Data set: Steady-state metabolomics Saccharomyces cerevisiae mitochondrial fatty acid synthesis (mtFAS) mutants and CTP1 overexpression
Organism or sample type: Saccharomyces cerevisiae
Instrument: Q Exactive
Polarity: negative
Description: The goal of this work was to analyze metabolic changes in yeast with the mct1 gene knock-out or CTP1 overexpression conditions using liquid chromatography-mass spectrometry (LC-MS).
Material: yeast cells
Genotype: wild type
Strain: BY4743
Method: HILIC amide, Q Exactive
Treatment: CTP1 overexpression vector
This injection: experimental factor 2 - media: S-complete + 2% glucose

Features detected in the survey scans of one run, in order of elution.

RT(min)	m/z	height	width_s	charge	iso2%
8.36	114.020	3.4e6	1	-	-
8.37	116.929	1.4e7	2	-	-
8.38	173.093	1.4e7	3	-	-
8.38	179.062	3.3e6	2	-	-
8.38	244.119	2.4e7	3	1	-
8.38	214.108	2.0e7	3	1	-
8.38	253.130	1.4e7	3	-	-
8.38	366.109	1.4e7	2	-	-
8.38	289.104	1.2e7	3	1	-
8.38	262.075	1.1e7	3	1	-
8.38	232.119	1.1e7	3	1	-
8.38	226.108	8.7e6	3	1	-
8.38	274.129	8.6e6	3	-	-
8.38	236.093	8.4e6	3	-	-
8.38	203.083	8.3e6	3	1	-
8.38	230.114	6.5e6	3	-	-
8.38	320.098	6.3e6	3	-	-
8.38	322.114	6.0e6	3	1	-
8.38	150.040	5.7e6	3	-	-
8.38	117.929	5.6e6	2	-	-
8.38	190.055	5.1e6	3	-	-
8.38	232.065	5.0e6	3	-	-
8.38	207.089	4.9e6	3	-	-
8.38	294.098	4.4e6	2	-	-
8.38	365.135	4.1e6	2	-	-
8.38	289.140	3.9e6	3	-	-
8.38	212.093	3.9e6	3	-	-
8.38	163.040	3.8e6	2	-	-
8.38	163.099	3.7e6	3	-	-
8.38	304.104	3.4e6	2	-	-
8.39	95.014	2.3e7	3	1	-
8.39	172.098	2.0e7	2	1	-
8.39	175.061	1.9e7	2	1	-
8.39	175.072	1.5e7	2	1	-
8.39	131.046	9.9e6	3	-	-
8.39	83.014	7.6e6	1	-	-
8.39	179.035	7.0e6	3	-	-
8.39	232.083	5.9e6	3	-	-
8.39	216.036	4.9e6	3	-	-
8.39	157.062	4.2e6	3	-	-
8.40	96.960	8.0e6	2	-	-
8.40	326.124	7.9e6	3	-	-
8.40	424.032	5.2e6	3	-	-
8.40	141.020	4.9e6	3	-	-
8.40	261.073	4.7e6	3	-	-
8.40	355.088	4.4e6	2	-	-
8.40	260.088	4.0e6	2	-	-
8.40	384.052	3.2e6	2	-	-
8.41	193.035	1.8e7	2	-	-
8.41	105.020	9.0e6	1	-	-
8.41	103.004	7.0e6	1	-	-
8.41	163.025	5.8e6	2	-	-
8.41	145.014	5.1e6	2	-	-
8.41	89.027	1.1e7	1	-	-
8.41	106.041	4.1e6	1	-	-
8.42	87.009	2.3e7	2	-	-
8.43	217.030	2.0e7	6	-	-
8.43	83.014	7.8e6	3	1	-
8.43	360.130	2.2e7	4	1	-
8.43	214.108	1.5e7	2	-	-
8.43	172.098	1.5e7	2	-	-
8.43	253.130	1.3e7	4	-	-
8.43	73.029	1.3e7	10	-	-
8.43	262.075	1.1e7	5	-	-
8.43	175.025	1.1e7	2	-	-
8.43	117.020	8.6e6	2	-	-
8.43	103.004	8.3e6	2	-	-
8.43	289.104	8.1e6	3	-	-
8.43	145.014	6.6e6	2	-	-
8.43	105.020	6.1e6	2	-	-
8.43	135.030	6.1e6	2	-	-
8.43	163.025	5.6e6	1	-	-
8.43	191.020	4.8e6	2	-	-
8.43	232.083	4.7e6	4	1	-
8.43	147.030	4.5e6	2	-	-
8.43	223.046	4.3e6	2	-	-
8.43	157.014	4.0e6	2	-	-
8.43	250.075	3.6e6	4	-	-
8.43	191.056	3.3e6	8	-	-
8.43	133.014	3.2e6	2	-	-
8.44	180.060	1.2e7	10	-	-
8.44	222.062	4.9e6	12	-	-
8.44	355.088	3.5e6	3	-	-
8.44	157.026	3.2e6	2	-	-
8.44	159.030	1.2e7	2	-	-
8.44	165.041	1.1e7	2	-	-
8.44	322.114	5.7e6	4	-	-
8.44	237.062	5.2e6	3	-	-
8.44	163.040	5.2e6	6	-	-
8.44	384.052	4.1e6	3	-	-
8.44	253.056	3.3e6	3	-	-
8.45	294.098	1.5e7	5	1	-
8.45	226.108	1.1e7	4	1	-
8.45	274.129	8.2e6	4	1	-
8.45	212.093	3.8e6	4	-	-
8.46	236.093	1.4e7	4	1	-
8.46	232.119	1.3e7	5	-	-
8.46	203.083	1.2e7	4	1	-
8.46	326.124	1.2e7	6	-	-
8.46	253.091	1.0e7	5	-	-
8.46	320.098	7.8e6	4	-	-
8.46	278.981	6.4e6	3	-	-
8.46	282.098	6.2e6	6	-	-
8.46	264.087	5.9e6	5	-	-
8.46	365.135	4.7e6	4	-	-
8.46	130.082	4.1e6	4	-	-
8.46	267.146	3.9e6	4	-	-
8.46	399.099	3.4e6	3	-	-
8.46	547.168	3.2e6	7	-	-
8.46	128.036	2.3e7	9	-	-
8.46	111.020	1.4e7	1	-	-
8.46	102.028	6.4e6	9	-	-
8.46	72.017	4.9e6	10	-	-
8.46	155.010	4.8e6	1	-	-
8.46	162.049	4.2e6	10	-	-
8.47	294.119	2.5e7	4	1	-
8.47	276.109	1.6e7	7	-	-
8.47	199.038	1.1e7	4	-	-
8.47	222.077	5.2e6	6	-	-
8.47	275.104	3.7e6	8	-	-
8.47	324.109	3.6e6	6	-	-
8.47	120.039	3.2e6	10	-	-
8.49	90.028	7.1e6	10	-	-
8.49	175.025	1.3e7	2	-	-
8.49	72.993	1.2e7	4	-	-
8.49	83.014	9.1e6	3	-	-
8.49	117.020	8.1e6	2	-	-
8.49	103.004	7.8e6	2	-	-
8.49	135.030	7.4e6	2	-	-
8.49	105.020	6.9e6	2	-	-
8.49	145.014	6.2e6	2	-	-
8.49	97.030	5.8e6	5	-	-
8.49	249.061	5.4e6	8	-	-
8.49	115.040	5.4e6	7	-	-
8.49	147.030	5.3e6	3	-	-
8.49	98.025	4.5e6	2	-	-
8.49	133.014	3.5e6	2	-	-
8.49	177.041	1.8e7	4	1	7
8.49	159.030	1.2e7	2	-	-
8.49	141.020	1.1e7	2	-	-
8.49	165.041	1.0e7	2	-	-
8.49	115.004	7.4e6	2	-	-
8.49	355.088	6.9e6	2	-	-
8.49	111.009	6.3e6	3	-	-
8.49	163.025	6.2e6	1	-	-
8.49	237.062	5.9e6	2	-	-
8.49	191.020	5.4e6	2	-	-
8.49	223.046	5.3e6	1	-	-
8.49	157.014	5.1e6	2	-	-
8.49	357.104	4.9e6	2	-	-
8.49	207.051	4.3e6	2	-	-
8.49	235.046	4.3e6	2	-	-
8.49	253.056	4.1e6	2	-	-
8.49	267.072	3.6e6	3	-	-
8.49	171.030	3.5e6	2	-	-
8.49	173.009	3.2e6	2	-	-
8.50	379.172	4.4e6	6	-	-
8.51	106.041	4.9e6	2	-	-
8.51	278.103	3.2e6	6	-	-
8.52	149.046	1.4e7	10	-	-
8.52	355.088	9.3e6	2	-	-
8.52	253.056	4.5e6	1	-	-
8.53	245.043	5.8e6	4	-	-
8.53	401.075	6.6e6	2	1	-
8.53	415.183	4.5e6	2	1	-
8.54	424.031	7.7e6	2	-	-
8.54	357.104	6.7e6	1	-	-
8.54	111.009	5.3e6	3	-	-
8.54	106.041	5.1e6	1	-	-
8.54	525.115	3.7e6	3	-	-
8.55	114.028	8.4e6	9	-	-
8.56	95.014	2.2e7	3	-	-
8.56	83.014	8.5e6	4	-	-
8.56	101.027	6.5e6	6	-	-
8.56	179.062	5.2e6	4	-	-
8.56	144.038	4.0e6	10	-	-
8.56	202.083	5.3e6	3	-	-
8.56	303.120	5.3e6	2	1	-
8.56	193.035	2.2e7	1	-	-
8.56	96.960	1.1e7	1	-	-
8.56	175.025	1.1e7	1	-	-
8.56	353.072	5.3e6	1	-	-
8.56	191.020	4.7e6	2	-	-
8.56	103.004	3.8e6	1	-	-
8.56	171.030	3.3e6	1	-	-
8.59	106.041	1.1e7	2	-	-
8.59	355.088	1.1e7	1	-	-
8.59	357.104	8.6e6	1	-	-
8.59	353.072	5.7e6	1	-	-
8.59	337.078	4.4e6	2	-	-
8.59	265.056	3.5e6	1	-	-
8.59	177.041	2.4e7	1	-	-
8.59	175.025	1.9e7	1	-	-
8.59	99.009	1.8e7	1	-	-
8.59	72.993	1.8e7	1	-	-
8.59	159.030	1.7e7	1	-	-
8.59	89.027	1.6e7	1	-	-
8.59	141.020	1.3e7	1	-	-
8.59	75.009	1.3e7	1	-	-
8.59	117.020	1.1e7	1	-	-
